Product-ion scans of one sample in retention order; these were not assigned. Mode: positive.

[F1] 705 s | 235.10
Mz = 220.1756 intensity = 317; Mz = 217.9760 intensity = 1193; Mz = 217.0746 intensity = 10000; Mz = 207.1589 intensity = 920; Mz = 203.1048 intensity = 382; Mz = 199.0854 intensity = 291; Mz = 193.1193 intensity = 1356; Mz = 192.1523 intensity = 461; Mz = 191.0143 intensity = 828; Mz = 190.1117 intensity = 607; Mz = 188.9650 intensity = 1366; Mz = 179.1358 intensity = 3220; Mz = 175.1080 intensity = 500; Mz = 171.1355 intensity = 552

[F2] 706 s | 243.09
Mz = 226.0063 intensity = 2709; Mz = 225.1074 intensity = 10000; Mz = 224.0962 intensity = 1975; Mz = 215.1116 intensity = 2580; Mz = 211.0644 intensity = 740; Mz = 207.0892 intensity = 994; Mz = 201.0894 intensity = 1323; Mz = 199.9656 intensity = 4686; Mz = 199.0376 intensity = 1000; Mz = 197.9977 intensity = 4006; Mz = 197.1379 intensity = 1482; Mz = 183.1684 intensity = 753; Mz = 172.0440 intensity = 5462; Mz = 169.0418 intensity = 618

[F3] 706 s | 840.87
Mz = 824.0589 intensity = 1642; Mz = 822.9001 intensity = 5186; Mz = 822.1187 intensity = 10000; Mz = 818.8071 intensity = 668; Mz = 805.1190 intensity = 2113; Mz = 797.2724 intensity = 556; Mz = 796.3972 intensity = 3127; Mz = 787.8928 intensity = 576; Mz = 786.8387 intensity = 739; Mz = 779.2555 intensity = 757; Mz = 759.9767 intensity = 1600; Mz = 751.0070 intensity = 1191; Mz = 695.7620 intensity = 635; Mz = 457.2463 intensity = 779

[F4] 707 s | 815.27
Mz = 806.1738 intensity = 2515; Mz = 797.1184 intensity = 10000; Mz = 796.3292 intensity = 4412; Mz = 784.3069 intensity = 1903; Mz = 783.3411 intensity = 1290; Mz = 771.1562 intensity = 3154; Mz = 753.1332 intensity = 1305; Mz = 735.1121 intensity = 1333; Mz = 713.3524 intensity = 1782; Mz = 710.9270 intensity = 1372; Mz = 603.9442 intensity = 1448; Mz = 578.3049 intensity = 1104; Mz = 531.6647 intensity = 1191; Mz = 335.9267 intensity = 1304

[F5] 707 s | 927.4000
Mz = 910.4595 intensity = 1121; Mz = 909.6378 intensity = 1907; Mz = 909.0383 intensity = 10000; Mz = 908.3089 intensity = 2291; Mz = 900.4348 intensity = 1530; Mz = 885.6818 intensity = 1526; Mz = 883.6514 intensity = 2347; Mz = 883.0531 intensity = 4402; Mz = 867.7306 intensity = 1698; Mz = 854.9557 intensity = 1268; Mz = 849.7617 intensity = 1218; Mz = 792.4201 intensity = 1420; Mz = 621.0458 intensity = 1488; Mz = 570.4889 intensity = 1168

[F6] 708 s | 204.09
Mz = 187.0067 intensity = 226; Mz = 185.9767 intensity = 10000; Mz = 176.0502 intensity = 567; Mz = 167.9515 intensity = 3096; Mz = 161.9890 intensity = 725; Mz = 160.0647 intensity = 215; Mz = 144.0896 intensity = 230; Mz = 137.8860 intensity = 1099; Mz = 125.8954 intensity = 4387

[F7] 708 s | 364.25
Mz = 347.0737 intensity = 4238; Mz = 346.1484 intensity = 10000; Mz = 345.1225 intensity = 900; Mz = 332.2144 intensity = 645; Mz = 329.0289 intensity = 499; Mz = 328.2148 intensity = 1299; Mz = 320.2336 intensity = 2162; Mz = 319.1595 intensity = 1009; Mz = 318.2924 intensity = 1188; Mz = 304.1651 intensity = 450; Mz = 302.2286 intensity = 435; Mz = 207.0367 intensity = 1020; Mz = 179.0797 intensity = 645; Mz = 140.0632 intensity = 3474

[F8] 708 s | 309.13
Mz = 292.1139 intensity = 1381; Mz = 291.0487 intensity = 10000; Mz = 290.2755 intensity = 2155; Mz = 281.0126 intensity = 1333; Mz = 276.9123 intensity = 583; Mz = 273.0927 intensity = 1311; Mz = 267.0220 intensity = 419; Mz = 265.0327 intensity = 640; Mz = 264.1202 intensity = 978; Mz = 263.1455 intensity = 3376; Mz = 248.9737 intensity = 527; Mz = 247.2025 intensity = 514; Mz = 245.1047 intensity = 978; Mz = 174.9688 intensity = 565

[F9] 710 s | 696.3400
Mz = 686.6688 intensity = 794; Mz = 679.1828 intensity = 3701; Mz = 678.1564 intensity = 10000; Mz = 677.4604 intensity = 835; Mz = 664.0919 intensity = 903; Mz = 660.7812 intensity = 2256; Mz = 660.0027 intensity = 1407; Mz = 652.1498 intensity = 1871; Mz = 650.9957 intensity = 840; Mz = 598.1970 intensity = 666; Mz = 517.0013 intensity = 705; Mz = 476.2735 intensity = 549; Mz = 381.9785 intensity = 1315; Mz = 261.0719 intensity = 1804

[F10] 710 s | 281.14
Mz = 264.1919 intensity = 817; Mz = 263.0717 intensity = 10000; Mz = 262.1179 intensity = 685; Mz = 253.1522 intensity = 857; Mz = 248.9271 intensity = 930; Mz = 245.1109 intensity = 1440; Mz = 239.0041 intensity = 328; Mz = 237.0048 intensity = 485; Mz = 236.0724 intensity = 726; Mz = 235.1355 intensity = 2312; Mz = 220.9723 intensity = 813; Mz = 219.0784 intensity = 701; Mz = 217.0668 intensity = 587; Mz = 209.2126 intensity = 474

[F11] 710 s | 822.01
Mz = 804.2141 intensity = 10000; Mz = 803.2775 intensity = 7334; Mz = 794.6132 intensity = 1237; Mz = 791.3326 intensity = 1217; Mz = 789.2299 intensity = 1591; Mz = 778.4042 intensity = 2695; Mz = 777.2193 intensity = 2747; Mz = 767.3615 intensity = 983; Mz = 763.2668 intensity = 904; Mz = 759.2103 intensity = 1801; Mz = 740.3484 intensity = 998; Mz = 734.3079 intensity = 793; Mz = 613.3834 intensity = 765; Mz = 434.4940 intensity = 1234

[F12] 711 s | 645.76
Mz = 637.0031 intensity = 415; Mz = 629.2022 intensity = 452; Mz = 628.2209 intensity = 5752; Mz = 627.1302 intensity = 10000; Mz = 610.2119 intensity = 967; Mz = 608.9735 intensity = 1847; Mz = 602.1989 intensity = 1179; Mz = 601.0687 intensity = 1123; Mz = 600.1456 intensity = 719; Mz = 599.2171 intensity = 647; Mz = 591.9142 intensity = 404; Mz = 583.1370 intensity = 617; Mz = 565.1443 intensity = 568; Mz = 518.1691 intensity = 410

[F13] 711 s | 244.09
Mz = 226.9776 intensity = 3224; Mz = 226.0920 intensity = 5003; Mz = 217.1248 intensity = 919; Mz = 216.1049 intensity = 934; Mz = 212.0989 intensity = 356; Mz = 202.1589 intensity = 483; Mz = 200.9947 intensity = 7395; Mz = 200.0374 intensity = 2063; Mz = 198.9853 intensity = 7853; Mz = 198.0860 intensity = 1597; Mz = 184.1480 intensity = 378; Mz = 173.0667 intensity = 10000; Mz = 172.0691 intensity = 1959; Mz = 168.1762 intensity = 537

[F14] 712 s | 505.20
Mz = 488.0765 intensity = 1815; Mz = 487.1230 intensity = 10000; Mz = 486.0730 intensity = 1345; Mz = 473.2041 intensity = 800; Mz = 469.2104 intensity = 1628; Mz = 461.2243 intensity = 1584; Mz = 460.2660 intensity = 553; Mz = 459.1379 intensity = 1266; Mz = 441.3717 intensity = 679; Mz = 417.2607 intensity = 613; Mz = 405.0062 intensity = 588; Mz = 259.0969 intensity = 3406; Mz = 247.0910 intensity = 4004; Mz = 228.9848 intensity = 2480

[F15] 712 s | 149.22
Mz = 147.1163 intensity = 395; Mz = 134.0637 intensity = 1053; Mz = 132.1151 intensity = 403; Mz = 131.0806 intensity = 5838; Mz = 121.0997 intensity = 10000; Mz = 107.9507 intensity = 865; Mz = 106.8623 intensity = 2064; Mz = 106.1398 intensity = 818; Mz = 105.0380 intensity = 421; Mz = 86.9605 intensity = 364; Mz = 83.0499 intensity = 574; Mz = 80.0262 intensity = 360; Mz = 78.9618 intensity = 414; Mz = 68.8849 intensity = 214

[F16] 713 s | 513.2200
Mz = 496.2090 intensity = 2008; Mz = 495.1701 intensity = 10000; Mz = 494.2447 intensity = 946; Mz = 481.1557 intensity = 629; Mz = 478.0841 intensity = 674; Mz = 477.1287 intensity = 966; Mz = 470.1748 intensity = 486; Mz = 469.2120 intensity = 1324; Mz = 467.4063 intensity = 878; Mz = 451.0630 intensity = 513; Mz = 413.1797 intensity = 368; Mz = 380.2477 intensity = 692; Mz = 379.1447 intensity = 2472; Mz = 361.1792 intensity = 699

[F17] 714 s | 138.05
Mz = 122.8724 intensity = 219; Mz = 121.0326 intensity = 1057; Mz = 119.9881 intensity = 3948; Mz = 110.9099 intensity = 332; Mz = 110.0554 intensity = 3523; Mz = 109.0166 intensity = 602; Mz = 97.0244 intensity = 2032; Mz = 95.9425 intensity = 10000; Mz = 94.1021 intensity = 651; Mz = 83.0503 intensity = 233; Mz = 82.0819 intensity = 386; Mz = 69.0822 intensity = 594

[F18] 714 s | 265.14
Mz = 248.0651 intensity = 1073; Mz = 247.0344 intensity = 10000; Mz = 237.0612 intensity = 1328; Mz = 232.9103 intensity = 441; Mz = 229.0360 intensity = 933; Mz = 223.1151 intensity = 772; Mz = 220.8049 intensity = 328; Mz = 220.2268 intensity = 415; Mz = 219.0260 intensity = 1439; Mz = 208.9840 intensity = 381; Mz = 207.0139 intensity = 678; Mz = 205.0691 intensity = 801; Mz = 203.2083 intensity = 653; Mz = 195.0329 intensity = 325

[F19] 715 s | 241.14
Mz = 224.0669 intensity = 945; Mz = 223.0280 intensity = 10000; Mz = 213.1963 intensity = 1070; Mz = 209.1133 intensity = 646; Mz = 205.1020 intensity = 730; Mz = 200.0602 intensity = 431; Mz = 199.1068 intensity = 1032; Mz = 197.0361 intensity = 384; Mz = 196.1982 intensity = 435; Mz = 194.9228 intensity = 558; Mz = 182.0638 intensity = 287; Mz = 181.0374 intensity = 1467; Mz = 177.0583 intensity = 372; Mz = 169.0873 intensity = 397

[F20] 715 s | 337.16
Mz = 319.9858 intensity = 843; Mz = 319.1320 intensity = 10000; Mz = 318.2674 intensity = 1008; Mz = 305.1694 intensity = 424; Mz = 301.1485 intensity = 1705; Mz = 293.0270 intensity = 501; Mz = 292.1391 intensity = 611; Mz = 291.1124 intensity = 1019; Mz = 290.2157 intensity = 410; Mz = 283.1281 intensity = 478; Mz = 277.2264 intensity = 260; Mz = 275.1264 intensity = 385; Mz = 273.1197 intensity = 331; Mz = 264.3206 intensity = 374

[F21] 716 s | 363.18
Mz = 346.0789 intensity = 769; Mz = 345.0617 intensity = 10000; Mz = 344.3080 intensity = 2585; Mz = 335.1430 intensity = 452; Mz = 328.1551 intensity = 446; Mz = 327.0860 intensity = 1436; Mz = 319.2019 intensity = 510; Mz = 318.1114 intensity = 870; Mz = 317.1754 intensity = 1461; Mz = 316.1243 intensity = 665; Mz = 299.1990 intensity = 685; Mz = 205.0605 intensity = 435; Mz = 176.9918 intensity = 716; Mz = 140.0057 intensity = 1171

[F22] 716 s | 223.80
Mz = 207.0141 intensity = 599; Mz = 206.0275 intensity = 4822; Mz = 204.9849 intensity = 10000; Mz = 196.1213 intensity = 837; Mz = 187.0317 intensity = 838; Mz = 182.0023 intensity = 705; Mz = 181.0652 intensity = 1263; Mz = 180.1286 intensity = 593; Mz = 179.0378 intensity = 725; Mz = 178.0126 intensity = 1075; Mz = 177.0124 intensity = 1857; Mz = 165.0001 intensity = 1115; Mz = 164.0473 intensity = 576; Mz = 163.0681 intensity = 1837

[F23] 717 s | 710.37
Mz = 700.6642 intensity = 818; Mz = 693.1455 intensity = 2852; Mz = 692.1996 intensity = 10000; Mz = 678.4509 intensity = 644; Mz = 675.2084 intensity = 1039; Mz = 674.2803 intensity = 944; Mz = 667.1505 intensity = 522; Mz = 666.2235 intensity = 1449; Mz = 664.0288 intensity = 547; Mz = 659.9733 intensity = 529; Mz = 650.1740 intensity = 582; Mz = 648.3713 intensity = 994; Mz = 630.1787 intensity = 1003; Mz = 621.2676 intensity = 535

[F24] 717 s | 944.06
Mz = 927.3847 intensity = 1359; Mz = 926.1389 intensity = 2146; Mz = 925.2253 intensity = 10000; Mz = 913.3259 intensity = 875; Mz = 912.5109 intensity = 1785; Mz = 911.3197 intensity = 667; Mz = 907.2662 intensity = 860; Mz = 903.2125 intensity = 841; Mz = 899.8571 intensity = 1102; Mz = 899.1083 intensity = 2997; Mz = 863.3577 intensity = 1809; Mz = 854.2783 intensity = 1073; Mz = 650.0837 intensity = 685; Mz = 327.7277 intensity = 795

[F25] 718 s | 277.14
Mz = 260.0051 intensity = 1089; Mz = 258.9886 intensity = 10000; Mz = 249.0708 intensity = 905; Mz = 245.0417 intensity = 495; Mz = 241.1040 intensity = 891; Mz = 235.0245 intensity = 1591; Mz = 232.9938 intensity = 687; Mz = 232.0678 intensity = 412; Mz = 231.1204 intensity = 1534; Mz = 220.9720 intensity = 607; Mz = 219.2023 intensity = 485; Mz = 217.0115 intensity = 1066; Mz = 215.0885 intensity = 418; Mz = 213.0276 intensity = 468

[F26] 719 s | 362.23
Mz = 345.0656 intensity = 3389; Mz = 344.1357 intensity = 10000; Mz = 343.2822 intensity = 1205; Mz = 334.2372 intensity = 690; Mz = 326.9646 intensity = 654; Mz = 326.0887 intensity = 1174; Mz = 320.1194 intensity = 718; Mz = 318.1663 intensity = 1306; Mz = 317.1034 intensity = 1210; Mz = 316.1351 intensity = 1600; Mz = 302.1189 intensity = 1111; Mz = 299.1996 intensity = 589; Mz = 177.0347 intensity = 801; Mz = 139.9980 intensity = 1367

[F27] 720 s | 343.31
Mz = 326.0874 intensity = 3496; Mz = 325.1259 intensity = 10000; Mz = 299.2012 intensity = 1342; Mz = 298.0999 intensity = 1736; Mz = 297.0067 intensity = 1118; Mz = 283.1252 intensity = 831; Mz = 281.1660 intensity = 7612; Mz = 279.1494 intensity = 695; Mz = 273.2480 intensity = 1355; Mz = 256.1964 intensity = 2467; Mz = 255.2087 intensity = 1747; Mz = 225.1095 intensity = 1365; Mz = 197.1099 intensity = 2544; Mz = 154.1176 intensity = 3516

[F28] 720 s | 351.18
Mz = 334.1661 intensity = 1564; Mz = 333.0577 intensity = 10000; Mz = 332.2576 intensity = 847; Mz = 322.9801 intensity = 465; Mz = 315.1703 intensity = 1847; Mz = 307.0116 intensity = 964; Mz = 306.1820 intensity = 625; Mz = 305.1076 intensity = 898; Mz = 304.1075 intensity = 410; Mz = 297.0833 intensity = 445; Mz = 291.1962 intensity = 663; Mz = 287.0884 intensity = 702; Mz = 273.0496 intensity = 570; Mz = 265.1345 intensity = 394

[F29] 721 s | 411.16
Mz = 394.0485 intensity = 1166; Mz = 393.1172 intensity = 10000; Mz = 392.2864 intensity = 2051; Mz = 379.1416 intensity = 671; Mz = 375.9257 intensity = 477; Mz = 374.8680 intensity = 1243; Mz = 367.8992 intensity = 369; Mz = 367.1716 intensity = 872; Mz = 365.0036 intensity = 2046; Mz = 349.0935 intensity = 530; Mz = 346.9503 intensity = 634; Mz = 333.1024 intensity = 383; Mz = 331.2431 intensity = 450; Mz = 329.0234 intensity = 427

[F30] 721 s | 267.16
Mz = 250.0722 intensity = 858; Mz = 248.9823 intensity = 10000; Mz = 239.0254 intensity = 530; Mz = 234.9073 intensity = 310; Mz = 231.0705 intensity = 1157; Mz = 225.0231 intensity = 356; Mz = 223.0471 intensity = 641; Mz = 221.0051 intensity = 1108; Mz = 211.0353 intensity = 265; Mz = 209.0467 intensity = 959; Mz = 207.0692 intensity = 728; Mz = 195.1599 intensity = 372; Mz = 193.0387 intensity = 295; Mz = 183.0180 intensity = 238

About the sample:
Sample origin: Spheciospongia vesparium
Instrument: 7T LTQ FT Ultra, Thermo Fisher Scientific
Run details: setting: near-shore hard bottom reef; method: reverse phase LC, positive ESI, FT-ICR; material: seawater dissolved organic matter extract; treatment: inhalant reef water
Dataset: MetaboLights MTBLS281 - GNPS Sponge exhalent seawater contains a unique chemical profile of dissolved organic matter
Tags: Coral reef sea water
Accession: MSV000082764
